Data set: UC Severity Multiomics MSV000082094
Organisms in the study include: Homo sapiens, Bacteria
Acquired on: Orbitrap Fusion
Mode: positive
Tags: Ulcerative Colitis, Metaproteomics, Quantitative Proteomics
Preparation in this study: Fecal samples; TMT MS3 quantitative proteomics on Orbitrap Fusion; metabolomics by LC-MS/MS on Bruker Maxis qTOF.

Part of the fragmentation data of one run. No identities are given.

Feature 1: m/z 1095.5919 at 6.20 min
127.0381   34
155.0666   51
199.0929   40
239.1212   31
258.0700   37
301.1624   32
317.1242   27
381.1714   29
389.1792   31
526.3101   45
565.2803   37
566.2710   42
570.2820   999
571.2823   315
572.2745   45
612.1776   29
621.2349   34
1095.5841   86

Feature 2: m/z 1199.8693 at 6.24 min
415.2816   999
416.2851   248
417.2887   34
433.2918   180
434.2967   33
807.5790   830
808.5823   461
809.5872   112

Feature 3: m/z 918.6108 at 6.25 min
132.1014   160
133.1048   33
134.0812   28
135.1155   29
143.0904   26
154.0572   26
293.1416   28
301.2218   26
309.2541   56
310.2717   32
325.2469   50
339.2684   33
355.2628   148
356.2690   61
358.2804   33
371.2552   98
372.2636   49
373.2697   202
374.2726   47
490.2816   27
492.3106   299
493.3102   69
494.3154   28
508.2995   34
510.3237   129
512.3306   45
524.2993   388
524.4069   68
525.3011   133
525.3854   30
526.3147   999
527.3212   369
528.3253   103
529.2719   26
529.3292   38
823.5602   36

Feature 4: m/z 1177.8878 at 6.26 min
339.2661   25
357.2766   773
358.2800   196
359.2832   27
375.2872   381
376.2909   100
393.2974   54
767.5789   102
768.5819   50
785.5889   999
786.5924   555
787.5957   136
788.6013   21

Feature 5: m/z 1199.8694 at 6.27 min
415.2805   999
416.2838   274
417.2903   34
433.2912   149
434.2933   44
807.5731   979
808.5768   566
809.5840   143
810.5844   31

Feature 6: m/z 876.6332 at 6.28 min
339.2651   85
448.3179   999
449.3230   316
450.3218   64
466.3264   476
467.3327   240
484.3391   790
485.3437   251
486.3363   30
487.3345   27

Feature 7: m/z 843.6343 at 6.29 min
136.0390   34
195.0933   22
209.1538   30
223.1808   21
241.1978   27
279.2322   22
287.1990   36
339.2682   37
357.2758   159
358.2810   62
369.1411   23
383.3344   36
397.3089   960
398.3114   287
399.3156   51
400.3255   30
415.3201   999
416.3201   289
417.3353   38
419.3101   26
432.2694   43
434.2838   29
449.2880   24
450.2743   45
451.2044   24
453.1905   23
454.3792   34
825.6257   37

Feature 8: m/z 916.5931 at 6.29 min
123.0384   29
130.0646   29
155.0682   41
167.0768   26
209.1249   27
236.0910   52
313.0714   29
325.2483   50
337.2408   38
353.2344   45
355.2557   53
371.2570   282
372.2561   67
373.2668   35
397.3093   84
398.3008   53
415.3139   93
465.2917   26
468.3616   139
473.3195   36
490.2923   136
490.3358   31
491.2920   39
492.3106   73
506.2830   57
507.2601   33
508.2963   158
509.2996   66
510.3212   30
521.3331   38
523.2841   32
524.2972   999
524.3955   28
525.3008   456
526.3156   461
527.3216   152

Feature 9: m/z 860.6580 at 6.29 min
197.0788   27
224.0962   25
231.1663   26
235.1317   22
251.1724   26
281.1299   25
311.1426   22
325.1751   27
357.2796   25
379.2950   43
397.3047   527
398.3110   254
399.2064   25
399.3059   27
415.3138   999
416.3186   243
417.3279   90
429.3451   23
433.1282   24
433.2859   33
433.3302   43
450.2860   37
452.2335   27
467.1891   35
467.2176   33
468.3639   924
469.2911   25
469.3610   265
470.2465   54
470.3629   27
471.1692   33
472.2639   23
473.2219   26
473.3170   94
483.2745   25
504.2807   27

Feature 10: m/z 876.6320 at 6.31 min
339.2662   113
448.3200   999
449.3231   328
450.3303   42
466.3307   408
467.3332   154
468.3336   38
484.3390   616
485.3432   175
486.3458   54

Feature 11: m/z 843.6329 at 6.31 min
122.1067   22
136.0428   22
253.1933   27
258.2661   21
281.2253   22
287.2010   26
301.2202   35
355.2626   30
357.2752   133
358.2808   44
365.3214   41
379.2914   47
380.2955   37
384.3293   20
397.3062   999
398.3107   225
399.3159   48
414.3071   38
415.3200   832
416.3222   380
417.3303   75
432.2646   34
433.3341   31
441.2072   21
448.2461   30
450.3469   33
451.1805   20
455.3012   33
458.2157   36
648.4650   21
841.6290   21

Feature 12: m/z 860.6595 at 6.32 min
117.0519   26
135.1216   34
148.1190   24
173.1246   38
195.1008   27
249.1801   29
251.1171   34
283.1092   36
298.1078   25
379.2911   29
397.3078   527
398.3137   68
399.3174   60
408.2123   31
408.3003   37
413.2702   71
414.2638   52
415.3181   684
416.3191   328
417.3204   61
424.3574   24
433.3302   31
434.3368   37
435.2617   28
450.3543   28
468.3629   999
469.2186   32
469.3698   373
470.2471   38
470.3701   77
471.3095   57
472.2567   51
473.2312   42
473.3212   382
474.3322   51
499.2506   29

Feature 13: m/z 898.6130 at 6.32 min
95.0492   32
101.0616   25
151.0723   31
197.1249   37
199.0932   26
221.1586   26
241.1981   33
260.1732   24
273.2213   31
344.1349   28
370.2027   34
371.1843   25
381.1748   36
397.3132   125
398.3188   45
408.3158   40
413.1642   28
413.2652   133
415.3202   248
416.3365   40
432.3146   42
434.2827   25
440.3395   26
449.2662   28
462.1187   31
466.3219   29
504.3288   29
505.2496   36
506.3232   999
507.2883   40
507.3284   325
508.3376   44
509.3166   29
519.2417   26
615.2361   26
838.3602   28

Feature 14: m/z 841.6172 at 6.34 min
287.1979   37
355.2614   46
357.2743   55
373.2741   34
374.2690   39
379.2989   26
393.1878   24
395.2971   21
397.3060   999
398.3127   211
413.3004   27
414.3008   21
415.3171   900
416.3244   298
417.3231   49
433.3277   31
453.2143   20
825.6219   24

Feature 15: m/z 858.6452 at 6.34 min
131.0756   21
153.0462   24
169.0844   25
181.1006   34
181.1273   37
189.0560   25
235.1207   24
253.2019   23
280.0912   59
287.2002   25
321.2166   23
337.0927   25
373.2741   33
397.3084   371
398.3123   166
407.2531   24
408.3099   37
413.2555   48
413.2993   31
415.3187   675
416.3233   223
417.3226   30
433.3265   25
434.3340   57
435.2495   48
464.3083   31
466.3554   57
467.2368   22
468.3682   999
469.3712   208
470.3610   26
471.2274   105
471.3027   63
472.2199   23
473.3174   114
524.2919   21

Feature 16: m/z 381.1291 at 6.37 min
97.0637   30
109.1020   35
110.0686   42
119.0873   60
121.1007   34
135.0691   44
136.0394   105
139.1158   34
143.0841   55
161.1028   28
163.0394   34
177.1302   28
180.0282   38
208.9707   28
212.0774   36
244.1386   44
381.1252   999

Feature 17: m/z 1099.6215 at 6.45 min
103.0364   53
141.0592   53
173.0776   65
205.1099   58
252.1339   56
271.2077   53
280.2339   58
313.2716   74
439.2075   84
492.2993   52
571.2792   73
572.2925   999
573.2875   306
598.3468   61
604.2565   53

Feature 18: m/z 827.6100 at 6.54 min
211.2064   21
252.2654   56
253.2702   30
265.2564   20
282.2758   999
283.2800   151
300.2874   383
301.2902   127
302.2933   23
332.2393   24
550.3210   38

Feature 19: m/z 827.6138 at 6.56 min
121.0639   38
121.0995   45
153.0462   40
156.0755   34
175.0393   36
211.1519   34
229.1395   37
238.1169   42
264.2597   35
266.2453   32
282.2779   999
283.2802   306
300.2870   476
301.2907   102
303.2982   53
314.2058   40
351.2429   34
381.3174   36
397.1763   32
497.2320   36
550.3053   44

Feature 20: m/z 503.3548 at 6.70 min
95.0834   55
126.0298   65
134.1230   73
169.0904   72
177.0861   60
179.0448   51
184.0738   71
185.1311   105
192.0402   58
196.1450   64
197.0785   62
198.1207   57
217.1507   54
252.1354   56
268.2981   82
277.1081   51
277.1337   63
283.0872   72
321.2499   57
337.2664   60
372.2511   57
501.3501   84
503.3545   999

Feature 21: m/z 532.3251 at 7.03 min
81.0712   46
110.1062   54
135.0687   33
135.1155   96
136.0420   45
137.1306   35
145.0976   36
147.1182   66
150.0607   48
150.1378   39
155.0320   34
161.0450   37
174.0552   62
175.0559   32
177.1132   40
197.0785   71
216.1303   46
242.1170   157
255.1168   38
258.1522   45
260.1238   81
264.0974   34
289.1584   54
313.1519   33
326.2431   58
327.2468   35
354.2382   263
355.2215   36
355.2550   75
356.2395   44
372.2510   999
373.2534   383
468.2592   37
471.2859   67
472.2783   70
473.2680   35

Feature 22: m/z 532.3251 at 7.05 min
107.0861   28
109.0289   28
109.1032   32
123.0415   26
135.1204   22
136.0400   35
137.1310   21
146.9742   21
147.1139   25
148.0751   24
149.0661   23
149.1331   57
150.0578   27
154.0468   22
166.0498   45
174.0513   30
183.1224   50
202.0897   22
202.1655   21
216.1043   30
216.1461   25
219.1127   23
219.2110   50
228.1811   24
242.1127   77
257.1678   22
260.1274   97
261.1415   25
285.1306   30
326.2509   75
354.2404   248
355.2407   44
356.2507   42
372.2520   999
373.2533   189
472.2592   23

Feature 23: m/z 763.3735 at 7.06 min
111.0729   46
134.0933   39
137.0937   30
146.9820   33
162.0207   27
164.0382   30
179.0615   28
184.0749   41
189.0513   36
195.0913   30
197.0773   49
219.0970   26
223.0912   26
237.1093   26
247.0875   30
253.2021   34
321.0697   32
321.1407   125
321.2430   31
337.1606   28
355.1477   28
365.1325   154
366.1311   69
395.2224   26
421.2303   999
422.2337   176
423.2341   26
426.2107   35
437.2489   28
447.3412   33
452.3215   27
459.2613   29
731.3989   42

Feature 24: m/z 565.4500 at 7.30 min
135.1165   97
147.1168   30
149.1308   55
151.1461   32
163.1460   72
167.1029   31
169.1203   34
177.1620   107
178.1634   24
181.1230   62
189.1630   41
191.1449   29
191.1776   83
195.1353   140
203.1788   64
205.1563   50
205.1924   39
209.1520   108
217.1922   49
221.1483   29
223.1708   48
231.2113   29
235.1660   34
237.1822   49
245.2212   34
249.1832   131
250.1874   24
263.1979   95
277.2135   39
323.2702   138
324.2770   34
341.2817   194
342.2823   63
359.2910   999
360.2950   276
361.3026   58

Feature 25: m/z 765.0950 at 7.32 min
149.1317   44
163.1500   29
184.0773   45
191.1731   29
205.1976   48
209.1523   22
223.1633   51
235.1096   23
235.1716   39
249.1878   53
263.2007   30
264.2117   23
340.1773   23
341.2826   102
357.2749   41
359.2919   999
360.2957   302
361.2940   83
381.2774   158
382.2746   43
383.2805   22
385.1766   25
387.1154   22
390.2659   112
394.3300   28
395.1804   21
399.2847   971
400.2863   314
401.2769   24
433.3302   22
442.1735   22
576.4383   24
700.5760   27
739.5608   23
757.5646   28
758.5872   27

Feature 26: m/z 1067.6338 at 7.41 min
131.0738   70
255.0934   50
465.1842   43
512.3349   45
525.2740   44
534.3482   50
552.2741   46
556.2999   999
557.3030   386
589.3243   48
706.3572   44
1067.6218   147

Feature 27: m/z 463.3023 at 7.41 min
97.0563   53
113.0586   88
121.0595   55
122.0743   68
123.1191   96
137.0636   80
137.0922   150
139.1143   69
153.0489   63
155.0853   53
161.1306   53
163.0734   64
165.0883   158
190.9966   61
191.0607   53
197.1037   61
199.1024   64
200.1036   68
204.1109   65
251.1128   68
254.2029   70
271.1220   65
339.1679   53
463.3013   999

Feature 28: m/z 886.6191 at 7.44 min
137.0534   30
165.0559   29
192.0679   36
195.1042   32
225.0750   23
237.1074   63
295.1663   38
299.2133   25
316.2391   23
323.2718   83
341.2867   138
342.2827   55
411.1505   35
411.1963   48
435.2050   35
455.2759   130
456.2734   27
461.2611   27
463.2337   27
494.3249   999
494.9563   23
495.3247   271
496.3531   37
501.3550   23
510.3209   41
510.3567   25
512.3345   361
513.3393   183
624.3081   25
882.8644   23

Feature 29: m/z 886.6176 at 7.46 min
123.0448   32
123.0815   35
135.1151   89
136.0322   47
194.0272   38
209.1508   33
237.1104   32
261.1510   36
281.1401   52
311.1419   38
323.2761   55
333.1253   33
338.1659   35
341.2799   161
379.1714   40
411.1984   33
445.2924   34
455.2733   54
460.2072   32
462.2590   37
469.2246   32
478.2033   40
492.3096   403
493.3196   53
494.3227   999
494.4205   40
495.3348   241
496.3477   53
510.3147   434
511.3197   333
512.3356   457
513.3303   143
513.8907   32
514.3511   88
633.5061   49
836.5292   31

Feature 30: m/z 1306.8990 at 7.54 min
418.2913   879
419.2954   294
420.3000   29
436.2991   999
437.3022   264
438.3113   46
480.2634   22

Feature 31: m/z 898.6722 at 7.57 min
123.0440   49
149.0535   48
165.0904   295
208.1019   62
235.1345   51
248.2435   45
266.9607   57
267.1214   46
268.0948   56
285.1237   45
294.3126   81
307.1621   59
312.3222   50
379.2009   50
382.2245   55
418.2911   999
419.2971   451
420.2805   70
427.3553   207
436.3383   87
437.3050   47
437.3470   94
458.2870   93
459.2916   294
460.2887   150
461.1806   50
461.2840   47
463.3240   53
466.3199   310
467.3268   45
484.3437   50
485.3589   62
488.3003   47
510.2966   67
837.4343   45
896.4493   54

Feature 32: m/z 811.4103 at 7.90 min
155.0640   60
157.0813   54
177.0937   67
181.0811   91
181.1285   80
183.0612   53
184.0725   999
188.0022   82
209.0757   65
235.1003   55
257.1520   58
263.1608   63
276.1623   80
281.1823   59
295.1386   58
324.1407   58
347.2109   53
353.3869   56
358.1474   60
377.1980   51
381.1825   83
383.1565   58
437.2061   57
451.2208   67
453.0544   73
515.3425   76
811.4028   415

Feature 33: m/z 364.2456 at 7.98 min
80.0509   27
81.0665   27
85.0664   35
92.0474   36
97.0653   22
97.0997   26
99.0765   22
108.0459   184
110.0595   129
123.0799   23
136.0396   999
137.0418   141
143.0857   44
152.0686   26
156.0504   29
161.0128   23
164.0280   51
166.0499   24
167.0928   25
175.0360   34
176.0670   29
177.0888   22
181.0814   23
187.0394   32
193.0732   36
204.0616   24
211.1988   38
220.0903   43
236.0134   23
304.2238   22
341.2307   23
346.2370   61
361.2763   26
364.2421   83

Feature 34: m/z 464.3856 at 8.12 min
107.0834   64
113.0916   66
129.0667   61
131.0879   70
136.0877   64
136.1163   60
165.0906   76
177.1745   54
182.0855   63
186.1296   82
189.0850   75
198.1253   107
205.1139   116
209.0141   61
221.1154   82
225.0374   129
225.1221   80
227.0368   67
229.1528   77
270.1780   62
284.1960   57
294.3227   62
309.1275   67
310.2024   72
312.2285   241
324.2328   70
325.2256   112
326.2644   63
351.2483   58
352.2512   57
380.2932   443
381.2973   318
392.3124   60
394.3012   96
462.3565   63
464.3814   999

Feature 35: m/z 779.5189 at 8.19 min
121.1042   71
123.0413   43
133.0898   42
136.0385   104
149.1343   37
154.0515   103
167.1110   46
180.0249   43
181.0752   39
190.1483   47
193.0905   47
195.1017   37
196.0717   45
213.1481   38
233.1061   53
247.1374   39
260.1276   46
272.1187   43
277.1470   38
283.1474   41
300.1393   48
306.1758   48
348.1255   41
349.2172   36
353.1575   37
353.1934   36
372.2447   49
390.2625   999
391.2640   325
393.2089   44
394.2738   47
397.1917   55
434.2254   38
456.2481   50
527.3633   38
779.5247   97

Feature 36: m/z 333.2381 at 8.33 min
95.0835   21
109.1010   33
150.0916   69
152.1056   52
178.1199   21
195.0877   119
224.1252   999

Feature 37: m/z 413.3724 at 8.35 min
95.0838   72
107.0852   68
108.0456   97
113.0000   90
121.1024   95
125.0583   57
134.0242   111
135.0327   63
136.0376   999
149.0956   259
149.1291   111
151.0750   65
152.0337   286
154.0481   87
159.1141   85
163.1517   66
164.0675   61
165.1244   65
180.0299   145
189.1272   79
190.0539   53
202.0857   71
204.0613   148
208.0588   59
209.0772   79
218.0810   94
220.0891   70
232.0943   67
236.0867   117
246.1089   175
250.1020   149
264.1235   77
272.1264   63
274.1366   63
276.1170   90
293.1778   58

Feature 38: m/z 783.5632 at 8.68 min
136.0399   22
184.0721   31
355.2629   179
356.2649   99
357.2758   76
373.2787   40
374.2789   32
392.2775   999
393.2816   240
394.2864   53
485.3651   36

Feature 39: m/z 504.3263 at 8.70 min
86.0977   69
114.0641   81
121.0986   108
137.0631   115
137.0952   62
145.1008   94
153.0917   78
163.1138   181
171.9931   61
176.1069   76
181.1277   74
190.1217   406
191.0694   80
191.1237   73
195.0645   70
208.1369   92
216.0958   90
218.1188   204
236.1278   352
239.1372   80
249.1170   68
252.1187   77
254.1337   283
291.1575   69
295.1156   63
303.1627   89
305.1670   103
332.1833   214
333.1786   108
388.2414   67
389.2502   74
392.1982   370
404.3249   101
444.3022   353
445.3138   203
504.3317   999

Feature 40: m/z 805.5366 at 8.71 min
137.0557   147
184.0701   60
197.0761   63
215.1253   65
237.1082   55
269.1470   58
281.1055   61
293.2090   63
313.1450   52
340.1095   72
345.1493   57
351.1631   69
379.2073   53
392.2734   73
396.2890   74
407.1848   61
407.2396   59
413.1720   53
413.2923   54
414.1915   59
414.2566   999
415.1519   61
415.2622   181
416.2751   81
430.2023   57
437.2233   56
471.2109   60
487.2964   55
488.3414   67
489.3380   52
491.3719   80
503.2494   55
504.3184   91
529.4199   74
590.3633   68
594.3248   54
